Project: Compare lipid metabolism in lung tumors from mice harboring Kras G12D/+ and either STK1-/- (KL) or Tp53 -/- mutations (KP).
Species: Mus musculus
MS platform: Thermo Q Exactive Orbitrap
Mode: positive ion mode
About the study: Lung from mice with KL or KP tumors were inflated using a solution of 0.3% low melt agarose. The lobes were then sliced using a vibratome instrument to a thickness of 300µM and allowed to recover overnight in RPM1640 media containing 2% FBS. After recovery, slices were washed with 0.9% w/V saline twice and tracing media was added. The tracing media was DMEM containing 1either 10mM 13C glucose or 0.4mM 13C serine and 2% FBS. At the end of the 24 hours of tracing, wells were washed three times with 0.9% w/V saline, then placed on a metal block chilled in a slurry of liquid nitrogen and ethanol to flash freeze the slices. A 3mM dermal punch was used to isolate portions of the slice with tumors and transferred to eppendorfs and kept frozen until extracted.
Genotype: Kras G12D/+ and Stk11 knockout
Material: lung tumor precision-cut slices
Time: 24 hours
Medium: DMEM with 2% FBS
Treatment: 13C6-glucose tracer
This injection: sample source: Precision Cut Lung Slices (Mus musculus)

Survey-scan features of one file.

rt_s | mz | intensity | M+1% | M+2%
791 | 578.513 | 7.4e7 | 36 | 7
791 | 840.648 | 2.4e7 | 56 | 22
793 | 813.684 | 1.7e8 | - | -
793 | 748.621 | 3.6e7 | 46 | -
793 | 815.691 | 3.4e7 | - | -
793 | 565.567 | 1.6e7 | 41 | 8
794 | 730.575 | 7.1e7 | 45 | 11
794 | 772.622 | 1.7e7 | 48 | -
795 | 660.556 | 7.6e7 | 46 | 11
795 | 780.590 | 6.8e7 | 47 | -
795 | 663.566 | 3.7e7 | 42 | 10
795 | 643.530 | 1.6e7 | 39 | 10
796 | 824.653 | 6.0e7 | 50 | 14
796 | 929.827 | 1.7e7 | 57 | 23
797 | 926.817 | 3.4e7 | 66 | 24
797 | 568.535 | 1.0e7 | 38 | 7
798 | 636.556 | 8.5e7 | 45 | 11
798 | 690.618 | 1.9e7 | 55 | -
799 | 639.566 | 2.7e7 | 41 | 10
799 | 616.530 | 1.1e7 | 40 | -
799 | 601.519 | 4.3e7 | 41 | 8
799 | 732.591 | 1.5e7 | 42 | 12
799 | 604.529 | 1.1e7 | 38 | 8
800 | 774.637 | 4.2e7 | 46 | 14
800 | 804.590 | 1.5e7 | 54 | -
800 | 782.607 | 1.2e7 | 50 | 14
800 | 809.651 | 1.0e7 | 45 | -
801 | 787.669 | 4.1e8 | 51 | 16
804 | 813.685 | 1.6e9 | 52 | 15
804 | 1626.361 | 3.6e7 | 109 | 61
804 | 822.739 | 1.9e7 | - | -
806 | 835.665 | 3.2e7 | 54 | 14
806 | 817.696 | 1.4e7 | - | -
806 | 790.633 | 1.1e7 | 47 | 17
808 | 627.641 | 1.2e7 | 37 | -
808 | 866.663 | 1.9e7 | 56 | 22
808 | 609.630 | 1.1e7 | 47 | 9
810 | 589.550 | 5.4e7 | 35 | 8
811 | 551.503 | 2.0e8 | 39 | 9
811 | 554.513 | 1.3e8 | 34 | 7
811 | 586.540 | 9.4e7 | 38 | 10
811 | 566.553 | 1.3e7 | 40 | -
811 | 568.560 | 1.1e7 | 31 | -
811 | 564.547 | 1.1e7 | - | -
813 | 824.652 | 1.8e7 | 51 | 14
814 | 725.396 | 9.2e7 | 33 | 4
814 | 816.647 | 4.5e7 | 52 | 23
814 | 900.783 | 3.9e7 | - | -
816 | 899.780 | 7.5e7 | - | -
816 | 896.770 | 6.0e7 | 61 | 22
816 | 620.597 | 2.0e7 | 44 | 12
816 | 602.587 | 1.9e7 | 43 | 12
816 | 901.786 | 1.1e7 | 22 | -
816 | 839.700 | 5.3e7 | 65 | 21
816 | 850.669 | 1.3e7 | 55 | 21
818 | 642.545 | 1.5e8 | 46 | -
818 | 625.519 | 4.4e7 | 44 | -
819 | 789.684 | 4.4e7 | 57 | 26
820 | 615.566 | 4.3e7 | 38 | 9
821 | 577.519 | 1.3e8 | 42 | 9
821 | 612.556 | 9.9e7 | 41 | 10
821 | 580.529 | 5.5e7 | 38 | 8
821 | 668.595 | 1.2e7 | 43 | 14
821 | 646.613 | 1.4e8 | 45 | 11
821 | 628.602 | 1.2e8 | 44 | 12
822 | 662.571 | 1.1e7 | 42 | 14
824 | 819.713 | 1.1e7 | 44 | 54
824 | 815.699 | 2.8e8 | 52 | 19
824 | 801.684 | 7.1e7 | 53 | 14
824 | 686.571 | 4.0e7 | 44 | 12
825 | 618.545 | 9.9e7 | 43 | 8
825 | 601.519 | 5.6e7 | 42 | -
826 | 644.561 | 7.2e8 | 46 | 11
826 | 627.535 | 2.3e8 | 45 | 10
826 | 649.516 | 6.5e7 | 42 | 9
826 | 903.811 | 5.3e7 | 55 | 30
826 | 609.524 | 2.7e7 | 42 | 12
826 | 901.805 | 2.0e7 | - | -
827 | 866.663 | 1.4e7 | 55 | 21
828 | 655.603 | 9.9e6 | 45 | 11
829 | 853.796 | 2.6e8 | 57 | 18
829 | 850.786 | 2.0e8 | 59 | 24
829 | 900.801 | 2.8e7 | - | -
829 | 827.700 | 1.5e7 | 57 | -
829 | 880.775 | 1.4e7 | 58 | -
829 | 865.836 | 1.0e7 | 52 | -
830 | 950.799 | 1.4e7 | 37 | 9
830 | 843.667 | 1.4e7 | - | -
830 | 863.829 | 1.2e7 | - | -
830 | 861.822 | 1.1e7 | - | -
830 | 594.545 | 1.1e7 | 38 | -
832 | 662.572 | 7.6e7 | 43 | 12
832 | 842.664 | 2.9e7 | - | -
832 | 665.581 | 1.2e7 | 33 | 12
832 | 949.795 | 2.7e7 | - | -
832 | 892.679 | 2.2e7 | 63 | 19
832 | 645.546 | 1.6e7 | 44 | 12
834 | 620.561 | 9.7e7 | 42 | 9
834 | 625.517 | 1.3e7 | 46 | -
834 | 603.535 | 9.1e7 | 44 | 9
834 | 868.679 | 3.5e7 | 55 | 19
834 | 740.676 | 2.9e7 | 49 | 14
834 | 946.786 | 2.3e7 | 70 | 27
834 | 670.577 | 1.1e7 | 51 | 14
835 | 638.572 | 4.7e7 | 44 | -
836 | 641.582 | 1.4e7 | 39 | 11
837 | 596.561 | 2.7e7 | 38 | 8
837 | 579.535 | 1.6e7 | 35 | 7
837 | 561.524 | 1.4e7 | 36 | 7
839 | 648.629 | 5.4e7 | 47 | 19
840 | 875.780 | 5.4e7 | 56 | -
840 | 593.598 | 1.5e7 | 41 | 9
840 | 872.770 | 4.3e7 | 61 | 24
840 | 926.813 | 2.4e7 | - | -
840 | 950.817 | 1.6e7 | 69 | 31
840 | 688.587 | 1.3e7 | 44 | 13
841 | 927.812 | 1.1e8 | 59 | 25
841 | 924.802 | 7.2e7 | 67 | -
841 | 812.698 | 2.1e7 | 44 | 13
842 | 651.532 | 2.3e7 | 38 | 8
842 | 611.540 | 1.0e7 | 42 | 10
843 | 646.577 | 1.9e8 | 46 | 11
843 | 629.550 | 8.1e7 | 48 | 11
846 | 815.700 | 9.9e8 | 53 | 17
846 | 837.681 | 3.2e7 | 50 | 15
846 | 821.719 | 1.2e7 | 51 | 65
846 | 829.746 | 1.1e7 | 58 | 107
847 | 833.759 | 1.1e7 | 49 | 79
847 | 1630.393 | 1.1e7 | 118 | 64
851 | 604.603 | 4.4e7 | 46 | 13
851 | 622.613 | 4.3e7 | 42 | 15
853 | 537.524 | 1.4e7 | 40 | 9
853 | 555.535 | 1.3e7 | 34 | 8
853 | 637.662 | 1.3e7 | 46 | 10
854 | 655.672 | 1.5e7 | 40 | 11
856 | 648.629 | 2.2e8 | 46 | 13
856 | 630.618 | 1.9e8 | 45 | 12
856 | 670.611 | 1.7e7 | 50 | 14
860 | 582.544 | 1.8e7 | 35 | 12
860 | 614.572 | 1.1e7 | 41 | 12
861 | 922.786 | 2.7e7 | 65 | -
861 | 579.535 | 2.3e7 | 40 | 7
861 | 767.695 | 1.8e7 | 26 | -
861 | 666.618 | 1.4e7 | 47 | 12
863 | 841.714 | 5.8e7 | 52 | 17
863 | 753.428 | 3.9e7 | 34 | 5
863 | 766.692 | 3.5e7 | - | -
863 | 555.535 | 3.4e7 | 37 | 7
863 | 572.561 | 2.2e7 | 38 | 8
863 | 581.550 | 1.0e7 | - | -
864 | 537.524 | 4.8e7 | 40 | 8
866 | 631.566 | 1.0e7 | 49 | -
866 | 844.679 | 4.7e7 | 53 | 24
867 | 840.708 | 4.3e7 | - | -
869 | 670.577 | 1.1e7 | 45 | -
869 | 674.644 | 1.0e7 | 39 | 13
870 | 817.715 | 7.1e7 | 51 | 20
870 | 624.629 | 2.8e7 | 45 | -
870 | 918.695 | 1.6e7 | 57 | 17
870 | 626.635 | 1.1e7 | 38 | -
871 | 640.587 | 2.5e7 | 42 | 10
871 | 632.634 | 1.3e7 | 47 | -
872 | 605.550 | 2.2e7 | 43 | -
873 | 770.681 | 1.0e7 | - | -
873 | 852.648 | 1.0e7 | 57 | 16
873 | 598.577 | 2.0e7 | 43 | 9
873 | 581.550 | 2.0e7 | - | -
875 | 648.593 | 2.9e7 | 46 | 11
875 | 563.540 | 2.2e7 | 37 | -
875 | 631.566 | 1.4e7 | 46 | 11
876 | 650.644 | 9.6e7 | 47 | 17
876 | 829.716 | 1.8e7 | 51 | 16
877 | 646.577 | 1.2e7 | 43 | -
878 | 618.618 | 1.2e7 | 45 | 11
878 | 636.629 | 1.2e7 | 47 | 12
879 | 894.694 | 3.5e7 | 55 | -
879 | 672.592 | 3.2e7 | 46 | 10
883 | 870.695 | 5.6e7 | 56 | 24
889 | 926.817 | 3.8e7 | - | -
889 | 856.775 | 3.8e7 | 61 | 19
889 | 930.830 | 2.5e7 | - | -
889 | 906.790 | 1.2e7 | 64 | -
891 | 929.827 | 4.1e7 | - | -
893 | 877.805 | 1.1e8 | - | -
893 | 825.764 | 5.2e7 | 52 | -
893 | 931.833 | 1.3e7 | - | -
893 | 822.754 | 2.9e7 | - | -
894 | 940.738 | 1.1e7 | 73 | 28
894 | 816.707 | 3.7e7 | 58 | -
895 | 876.802 | 1.9e8 | - | -
895 | 823.758 | 1.7e7 | 40 | -
899 | 904.814 | 1.0e8 | - | -
901 | 903.811 | 1.8e8 | - | -
901 | 905.817 | 3.4e7 | - | -
902 | 896.771 | 7.5e7 | 65 | 26
902 | 953.827 | 2.2e7 | - | -
902 | 866.724 | 2.1e7 | 67 | -
903 | 900.799 | 2.0e8 | - | -
903 | 899.781 | 1.5e8 | - | -
903 | 902.808 | 4.7e7 | - | -
903 | 951.820 | 2.2e7 | - | -
904 | 843.731 | 5.4e7 | 51 | 19
907 | 632.634 | 2.2e8 | 46 | 13
907 | 672.626 | 9.7e6 | 47 | 14
907 | 650.645 | 2.3e8 | 47 | 14
910 | 792.708 | 1.0e8 | 55 | 16
913 | 901.805 | 1.2e8 | - | -
913 | 950.817 | 3.2e7 | - | -
913 | 954.830 | 1.3e7 | - | -
913 | 846.695 | 1.1e7 | 52 | 19
916 | 634.650 | 1.4e7 | 46 | 16
917 | 868.740 | 1.2e7 | 62 | 22
924 | 872.711 | 4.9e7 | 56 | 23
924 | 917.742 | 1.8e7 | - | -
924 | 781.460 | 1.3e7 | 36 | 6
926 | 916.739 | 2.9e7 | - | -
927 | 882.820 | 1.3e7 | - | -
929 | 885.801 | 1.4e7 | 56 | -
930 | 942.754 | 1.8e7 | 67 | 23
931 | 652.660 | 8.5e7 | 47 | 26
931 | 656.673 | 2.1e7 | 53 | 103
931 | 668.714 | 1.1e7 | 51 | 99
934 | 879.811 | 2.1e8 | 56 | 22
934 | 878.808 | 4.5e7 | - | -
934 | 883.794 | 2.2e7 | - | -
934 | 785.739 | 1.9e7 | 51 | 15
937 | 882.790 | 3.4e7 | - | -
937 | 842.723 | 2.6e7 | - | -
939 | 820.730 | 1.2e7 | - | -
942 | 892.738 | 7.6e7 | 62 | 21
942 | 818.723 | 7.1e7 | 57 | -
945 | 926.799 | 2.1e7 | 29 | 8
945 | 975.811 | 1.1e7 | 49 | -
948 | 875.780 | 1.4e8 | - | -
951 | 872.771 | 1.3e8 | 62 | 23
951 | 876.783 | 6.8e7 | 30 | 7
951 | 922.786 | 3.9e7 | 62 | 25
953 | 925.796 | 4.9e7 | - | -
953 | 1016.770 | 1.2e7 | 76 | -
960 | 842.723 | 2.7e7 | 57 | -
963 | 929.826 | 8.4e7 | 57 | 21
963 | 976.832 | 2.8e7 | - | -
963 | 979.842 | 1.2e7 | - | -
964 | 895.758 | 9.8e6 | - | -
966 | 977.836 | 1.9e7 | 46 | -
966 | 942.753 | 3.4e7 | 66 | 24
972 | 848.770 | 1.0e8 | 59 | -
973 | 851.780 | 1.9e8 | 55 | 18
973 | 926.817 | 1.2e8 | 68 | 27
974 | 868.738 | 9.0e7 | 63 | 20
974 | 850.777 | 2.5e7 | - | -
978 | 678.676 | 1.0e7 | 51 | 19
985 | 992.770 | 6.5e7 | 73 | 26
985 | 918.754 | 8.4e7 | 62 | 20
987 | 584.561 | 2.0e7 | 37 | 9
990 | 844.739 | 1.3e8 | 58 | 18
990 | 942.754 | 4.5e7 | 65 | 22
993 | 951.811 | 1.7e7 | 37 | 17
994 | 901.796 | 9.2e7 | - | -
997 | 898.786 | 7.1e7 | - | -
997 | 900.793 | 1.7e7 | - | -
998 | 905.827 | 1.2e8 | - | -
998 | 768.707 | 6.7e7 | 51 | 14
998 | 899.790 | 4.8e7 | - | -
998 | 904.824 | 3.8e7 | - | -
998 | 908.806 | 3.5e7 | 61 | -
998 | 907.833 | 2.4e7 | - | -
998 | 858.791 | 2.3e7 | - | -
998 | 952.833 | 2.1e7 | 71 | 34
1001 | 902.816 | 1.7e8 | - | -
1001 | 906.830 | 6.3e7 | - | -
1001 | 955.842 | 1.5e7 | - | -
1001 | 859.794 | 1.4e7 | - | -
1003 | 903.820 | 9.7e7 | - | -
1003 | 972.801 | 1.3e7 | - | -
1006 | 968.770 | 8.7e7 | 69 | 26
1007 | 746.681 | 1.3e7 | 55 | -
1010 | 880.718 | 1.4e7 | 65 | 20
1024 | 877.795 | 8.8e7 | 57 | 18
1024 | 918.754 | 7.8e7 | 67 | -
1024 | 874.786 | 7.1e7 | 62 | 24
1026 | 834.791 | 9.8e6 | - | -
1033 | 794.723 | 1.6e8 | 53 | 15
1036 | 874.697 | 1.0e7 | - | -
1037 | 873.694 | 1.7e7 | - | -
1038 | 868.739 | 2.6e8 | 62 | -
1039 | 944.770 | 1.6e8 | 67 | 24
1039 | 949.725 | 1.2e7 | 66 | 23
1043 | 894.754 | 1.1e8 | 62 | 19
1047 | 927.811 | 2.5e7 | - | -
1047 | 924.801 | 2.0e7 | 66 | -
1047 | 994.785 | 1.1e7 | 72 | -
1054 | 948.801 | 2.0e7 | 69 | 26
1054 | 931.842 | 1.3e7 | 53 | -
1056 | 928.833 | 2.8e7 | 69 | 25
1056 | 884.806 | 1.6e7 | 66 | -
1060 | 920.770 | 9.5e7 | 68 | 24
1060 | 820.739 | 1.5e7 | 54 | 15
1061 | 968.770 | 1.5e7 | 68 | 25
1062 | 844.739 | 1.6e7 | 60 | -
